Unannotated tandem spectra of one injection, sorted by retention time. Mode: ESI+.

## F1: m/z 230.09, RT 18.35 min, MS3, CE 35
strong (>30%): 213.0670
medium (5-30%): 69.9935 132.9755 212.0270

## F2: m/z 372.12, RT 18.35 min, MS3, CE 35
strong (>30%): 147.9102 197.4530 224.8789 354.2379
medium (5-30%): 322.3045

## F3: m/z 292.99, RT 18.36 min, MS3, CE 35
strong (>30%): 270.0681 275.0632 284.1265
medium (5-30%): 261.1550 278.7386

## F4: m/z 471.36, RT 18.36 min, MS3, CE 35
strong (>30%): 436.4034 453.3425 454.4116
medium (5-30%): 326.9197 338.2665 408.4361 435.4202
weak (<5%): 326.2080 339.1067 425.6544

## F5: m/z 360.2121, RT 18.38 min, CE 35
strong (>30%): 212.9894
medium (5-30%): 147.9688 185.1225

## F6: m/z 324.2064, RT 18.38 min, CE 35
strong (>30%): 268.1994
weak (<5%): 212.2943

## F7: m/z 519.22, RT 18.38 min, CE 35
strong (>30%): 224.9740 259.1314 277.0757 354.1140 372.1002 483.1539 501.2424
medium (5-30%): 148.0383 241.1111 280.1577 325.9607 420.7816 455.4103 465.2327 510.1076
weak (<5%): 197.0599 223.2342 243.2158 400.9897 483.8363 488.8088 502.5270

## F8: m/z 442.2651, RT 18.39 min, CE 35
strong (>30%): 230.1019
medium (5-30%): 213.1802

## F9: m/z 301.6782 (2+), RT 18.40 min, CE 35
strong (>30%): 292.8938 471.2903
medium (5-30%): 131.9783 270.0391 278.6318 283.4351 284.0778 375.2526
weak (<5%): 228.1974 261.2343

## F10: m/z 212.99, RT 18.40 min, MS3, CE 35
strong (>30%): 185.1007

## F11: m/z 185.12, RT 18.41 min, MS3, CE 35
strong (>30%): 72.0761 83.7547 85.8794

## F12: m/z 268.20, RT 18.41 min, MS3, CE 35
strong (>30%): 212.0701
medium (5-30%): 252.1232

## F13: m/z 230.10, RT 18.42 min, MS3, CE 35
strong (>30%): 213.0931
medium (5-30%): 69.9337 133.0361 211.9854
weak (<5%): 115.9861

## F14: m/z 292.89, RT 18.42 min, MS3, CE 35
strong (>30%): 270.0787 284.1395
medium (5-30%): 261.2726 274.9995 278.8901

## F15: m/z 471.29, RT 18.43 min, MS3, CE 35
strong (>30%): 436.3697 453.3395 454.3756
medium (5-30%): 407.5273 425.4178 435.5015 437.3813 443.4113
weak (<5%): 325.6740 326.8802 342.8002 408.4038

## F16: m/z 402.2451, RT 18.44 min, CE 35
strong (>30%): 385.3602
medium (5-30%): 270.1918
weak (<5%): 368.2747

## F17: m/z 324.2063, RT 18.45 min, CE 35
strong (>30%): 268.1586
weak (<5%): 212.1302

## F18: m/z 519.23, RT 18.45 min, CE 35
strong (>30%): 259.1443 277.1450 354.1530 372.1619 483.2432 501.1241
medium (5-30%): 197.0574 225.1290 241.2491 325.9583 455.0041 465.0729 486.2009 502.0516
weak (<5%): 148.0666 222.9834 243.2521 280.0808 280.8937 399.1406 438.3751 484.1064

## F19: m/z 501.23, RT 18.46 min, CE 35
strong (>30%): 484.4161
medium (5-30%): 351.1931 369.1329 465.0439 483.6696
weak (<5%): 261.0979 387.2012 438.3894 466.3813

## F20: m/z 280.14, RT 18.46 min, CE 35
strong (>30%): 262.1646
medium (5-30%): 137.0266 233.9619
weak (<5%): 244.1888

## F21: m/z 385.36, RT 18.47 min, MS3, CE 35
strong (>30%): 269.2235 313.2332 367.2916 368.2852
medium (5-30%): 270.2594 287.3026 323.2918
weak (<5%): 225.1848 253.1759 296.2995 350.2173

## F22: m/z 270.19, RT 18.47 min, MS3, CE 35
strong (>30%): 211.2265 242.1857 253.0997
medium (5-30%): 157.1808 209.9112 225.1746
weak (<5%): 128.9780

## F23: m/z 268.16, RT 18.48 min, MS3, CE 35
strong (>30%): 212.0348
medium (5-30%): 252.1625

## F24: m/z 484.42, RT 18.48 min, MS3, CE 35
strong (>30%): 466.3261
medium (5-30%): 163.1311 199.1414 244.0449 333.5463 350.2513 351.4138 369.1211 379.3936 412.2360 440.1736 448.2484
weak (<5%): 241.1230 361.2076

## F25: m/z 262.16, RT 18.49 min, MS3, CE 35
strong (>30%): 234.1074 244.1662
medium (5-30%): 196.1763 216.1515
weak (<5%): 117.9108

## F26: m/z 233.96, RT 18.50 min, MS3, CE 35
strong (>30%): 205.9620
medium (5-30%): 216.1315

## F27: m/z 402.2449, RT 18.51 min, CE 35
strong (>30%): 385.2874
medium (5-30%): 270.2786
weak (<5%): 368.3669

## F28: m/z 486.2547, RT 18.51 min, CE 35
strong (>30%): 258.0894 259.0507 276.2299 373.3156
medium (5-30%): 212.2270 226.1186 240.9597 339.3105 357.3190 388.0287 449.9821 468.2019
weak (<5%): 321.2283 356.3155 441.1316

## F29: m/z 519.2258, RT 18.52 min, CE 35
strong (>30%): 259.1379 277.1105 354.2123 372.2999 501.1465
medium (5-30%): 225.1161 412.2560 465.2471 474.2684 483.2471
weak (<5%): 194.9088 221.8978 223.2188 243.1866 281.1664 338.9301 343.7966 390.3098

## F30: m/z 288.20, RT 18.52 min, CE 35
strong (>30%): 175.0568 271.2613
medium (5-30%): 156.0382 157.0289 225.9116 228.2249 229.2388 253.2355 270.2260 278.9107 279.7889
weak (<5%): 128.9828 139.9679 158.0798 230.1754

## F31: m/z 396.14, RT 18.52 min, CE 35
strong (>30%): 213.9851 249.0810 378.1520
medium (5-30%): 295.1326 332.2125
weak (<5%): 149.8613 151.0794 167.9467 231.0532 314.1834 343.1083 360.1694

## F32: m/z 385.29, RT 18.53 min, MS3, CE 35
strong (>30%): 269.2332 313.3287 367.2833 368.2010
medium (5-30%): 270.2492 287.2925 296.3307 323.3219 326.3456
weak (<5%): 225.1237 242.2363

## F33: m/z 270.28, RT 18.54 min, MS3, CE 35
strong (>30%): 242.3231 253.2791
medium (5-30%): 211.0862
weak (<5%): 157.0571 225.0094

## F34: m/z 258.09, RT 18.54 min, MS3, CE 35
strong (>30%): 212.1107 239.9667
medium (5-30%): 83.1899 129.0373

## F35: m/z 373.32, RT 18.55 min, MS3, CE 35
strong (>30%): 226.1343
medium (5-30%): 276.1301 355.0050 356.3853
weak (<5%): 114.8315 157.1088 257.8695

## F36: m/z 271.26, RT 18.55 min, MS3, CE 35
strong (>30%): 225.2436 228.2633 254.2435
medium (5-30%): 112.0170 140.0382 156.0397 158.0700
weak (<5%): 210.1921 211.1009 226.2556

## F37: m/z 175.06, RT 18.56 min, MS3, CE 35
strong (>30%): 115.9710 157.0983 158.0688
medium (5-30%): 60.0280 130.0290 139.6192

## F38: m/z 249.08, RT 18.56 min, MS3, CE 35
strong (>30%): 213.9265
medium (5-30%): 167.7800 204.9703 231.6575
weak (<5%): 149.9840 221.0886

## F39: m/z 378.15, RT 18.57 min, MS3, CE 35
strong (>30%): 231.0204 249.4456 295.5680 314.1556
medium (5-30%): 167.1230 167.9740 214.0916 277.0701 335.2618 343.0121 350.1517 360.1134

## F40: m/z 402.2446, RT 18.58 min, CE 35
strong (>30%): 385.2888
medium (5-30%): 270.2559

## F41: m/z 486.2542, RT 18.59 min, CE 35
strong (>30%): 258.1560 259.0542 276.1403 373.3000
medium (5-30%): 211.0579 241.1026 339.2397 383.2405 468.2862 469.3117
weak (<5%): 294.0838 377.6920 436.7502 475.0341

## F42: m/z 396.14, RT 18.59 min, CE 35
strong (>30%): 213.9669 249.0471 378.1785
medium (5-30%): 151.0436 204.9059 230.9376 231.9043 332.2884
weak (<5%): 146.9988 250.1781 379.3445

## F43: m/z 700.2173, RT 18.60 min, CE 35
strong (>30%): 554.0718 602.3893
medium (5-30%): 257.2372 275.1838 456.4276 585.3884 682.1860 683.2303
weak (<5%): 240.2572 328.1426 536.0560 584.4771 600.7780

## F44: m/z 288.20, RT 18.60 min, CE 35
strong (>30%): 175.1145 270.1712 271.3100
medium (5-30%): 156.0595 158.0417 228.1553 229.1704 230.1063 253.2574 254.2275 259.9424 279.1035 279.8916
weak (<5%): 139.9475

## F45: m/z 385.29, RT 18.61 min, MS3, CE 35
strong (>30%): 269.2892 287.2780 313.2964 367.2500 368.2949
medium (5-30%): 270.4121 323.3487 326.1250
weak (<5%): 296.1509

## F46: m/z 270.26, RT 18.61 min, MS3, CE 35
strong (>30%): 242.3097
medium (5-30%): 210.1071 211.1904 253.4019
weak (<5%): 157.2425

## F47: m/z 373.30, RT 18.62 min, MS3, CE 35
strong (>30%): 226.1361
medium (5-30%): 198.0185 258.6675 276.2718 355.9867
weak (<5%): 147.9526

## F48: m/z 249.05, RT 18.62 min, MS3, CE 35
strong (>30%): 213.9910
medium (5-30%): 167.4268 168.0437 187.8706 205.0703 221.0956
weak (<5%): 231.1850 231.8815

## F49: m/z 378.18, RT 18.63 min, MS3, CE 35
strong (>30%): 249.0262 314.3450 360.2709
medium (5-30%): 114.1693 230.9604 232.0105 250.2140 271.1842 280.2496 317.1683 318.4363 334.3024 335.1315
weak (<5%): 206.1759 294.0742 312.2688 361.3163

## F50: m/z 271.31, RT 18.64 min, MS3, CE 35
strong (>30%): 158.0951 225.1271 228.1889 254.2806
medium (5-30%): 140.0502 156.0736 207.3236 210.2377 226.4204 236.3056
weak (<5%): 115.0645 165.3808 237.1323

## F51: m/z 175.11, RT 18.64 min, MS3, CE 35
strong (>30%): 59.9960 115.9376 130.1482 156.9805 158.0562

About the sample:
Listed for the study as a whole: food metagenome, blank sample
Mass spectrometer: LTQ-FT (Thermo Fisher Scientific)
Sample: organism: food metagenome; food: Cheeses (processed)
Data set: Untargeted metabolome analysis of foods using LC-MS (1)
